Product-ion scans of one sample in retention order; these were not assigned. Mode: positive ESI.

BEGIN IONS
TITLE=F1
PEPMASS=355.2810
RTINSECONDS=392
220.9408 100
201.1049 59
229.0770 48
343.2581 47
265.0602 42
296.1520 41
343.7573 41
327.9131 39
353.2562 39
196.1265 34
255.1669 34
317.1768 34
76.0272 30
312.8966 30
250.9905 28
197.1184 27
353.3460 27
133.0982 25
288.8989 25
END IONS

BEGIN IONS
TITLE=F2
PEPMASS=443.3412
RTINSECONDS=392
443.3351 100
108.0505 11
441.2252 9
137.1378 8
88.0404 7
143.0888 7
441.3874 6
149.0933 5
170.9652 5
277.2143 5
196.9448 5
269.1045 5
427.3102 5
203.0620 5
111.1127 4
387.1738 4
394.9283 4
435.7544 4
135.0986 4
383.1695 4
228.1037 4
387.1342 4
395.2174 4
81.0642 3
END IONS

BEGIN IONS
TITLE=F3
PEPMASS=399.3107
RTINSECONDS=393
399.3100 100
117.9608 9
357.9975 7
293.2115 7
341.2673 7
190.9882 6
193.0919 6
95.0502 5
99.1089 5
161.1283 5
189.0869 5
283.2597 5
381.3437 5
296.3025 5
337.2994 5
340.2514 5
213.0682 4
355.2288 4
357.1467 4
350.9690 4
133.0672 4
263.0078 4
337.1265 4
383.3190 4
184.0733 4
344.2185 4
177.0225 4
312.7985 4
354.9108 4
379.0649 4
391.2836 4
337.9956 3
347.2014 3
377.8589 3
END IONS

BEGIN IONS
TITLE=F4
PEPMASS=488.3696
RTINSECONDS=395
488.3635 100
314.2704 11
229.0478 10
117.9997 9
440.2949 9
415.2147 8
148.9785 8
219.0703 7
121.1017 7
157.0710 7
207.1060 7
367.1984 7
485.2661 7
485.3066 7
90.9753 6
272.1629 6
362.3426 6
419.1787 6
327.9206 6
336.3167 6
423.1668 6
362.0868 6
438.0806 6
404.9692 5
462.2079 5
283.1906 5
449.2680 5
END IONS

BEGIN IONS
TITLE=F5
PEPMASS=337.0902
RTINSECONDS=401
318.6884 100
272.2137 72
79.0566 67
331.2247 67
109.0630 63
335.1830 63
319.3015 58
207.0645 53
121.0974 51
150.1359 51
173.1811 51
317.0957 51
230.8934 49
308.9113 44
235.1687 42
160.9806 40
183.9272 40
270.2738 40
END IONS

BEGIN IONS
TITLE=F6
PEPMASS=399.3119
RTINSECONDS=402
399.3091 100
217.0255 6
246.1269 5
281.0255 5
324.1661 5
306.1313 5
331.2029 5
337.2187 4
181.0860 4
286.9646 4
335.3154 4
382.3216 4
177.0213 4
283.2684 4
354.3795 4
394.7793 4
85.0303 4
340.3556 4
358.2324 4
197.1104 4
181.9824 3
297.1633 3
376.9933 3
132.9719 3
264.2290 3
END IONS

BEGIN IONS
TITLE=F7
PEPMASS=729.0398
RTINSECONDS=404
377.2678 100
374.2620 23
378.2718 19
374.7607 12
551.3982 8
551.9019 7
337.2086 6
END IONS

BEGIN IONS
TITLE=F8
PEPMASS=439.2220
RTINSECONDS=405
337.2070 100
393.2319 23
355.2230 14
338.2104 10
397.2372 10
175.0247 9
336.6973 9
177.9711 8
437.3248 8
235.1082 7
392.3484 7
265.1078 7
309.1865 7
422.2784 7
107.0894 7
327.1792 7
219.1322 6
360.2273 6
320.1986 6
271.1646 5
347.1817 5
80.9459 5
437.1804 5
END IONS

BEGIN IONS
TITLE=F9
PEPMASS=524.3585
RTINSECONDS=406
184.0747 100
341.3087 25
522.3691 14
104.1061 8
339.2943 8
142.9543 7
185.0835 6
121.1031 6
215.1268 6
260.0519 6
508.3427 6
125.0022 6
421.2382 6
119.0480 5
508.2903 5
161.9712 5
372.2830 5
213.1266 4
354.2859 4
390.1921 4
419.1933 4
506.3976 4
129.0780 4
187.0299 4
337.0489 4
427.2092 4
END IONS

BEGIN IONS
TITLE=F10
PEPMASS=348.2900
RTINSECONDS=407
348.2934 100
167.0004 10
89.0654 9
185.1552 9
149.0228 9
244.8900 8
333.2893 8
303.1753 7
99.9976 7
228.2032 7
135.0811 6
315.1945 6
167.1057 5
END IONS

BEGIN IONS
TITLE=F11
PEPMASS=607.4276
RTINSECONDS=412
165.0923 100
431.3941 35
432.3942 28
166.0936 22
165.0570 12
604.2849 7
83.0831 7
495.2446 7
605.7033 7
302.1624 6
277.1967 6
472.4611 6
583.9361 6
430.1565 6
504.8975 6
344.3258 5
539.1970 5
269.1351 5
284.0252 5
438.2561 5
164.1482 5
139.1446 5
249.0374 5
404.9642 5
461.1591 5
285.0070 5
513.2545 5
130.1188 4
589.2499 4
239.0247 4
604.3404 4
137.0979 4
475.2641 4
520.2623 4
605.3361 4
END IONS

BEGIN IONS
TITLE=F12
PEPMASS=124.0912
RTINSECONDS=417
124.0880 100
115.9612 5
END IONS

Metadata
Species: Homo sapiens
Acquired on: impact
Sample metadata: clinical group: healthy; method: C18 reverse phase, ESI positive, Maxis Impact HD; material: feces; extract: ethanol-water (9:1); time: day 24
Study: Malawi Legume Study
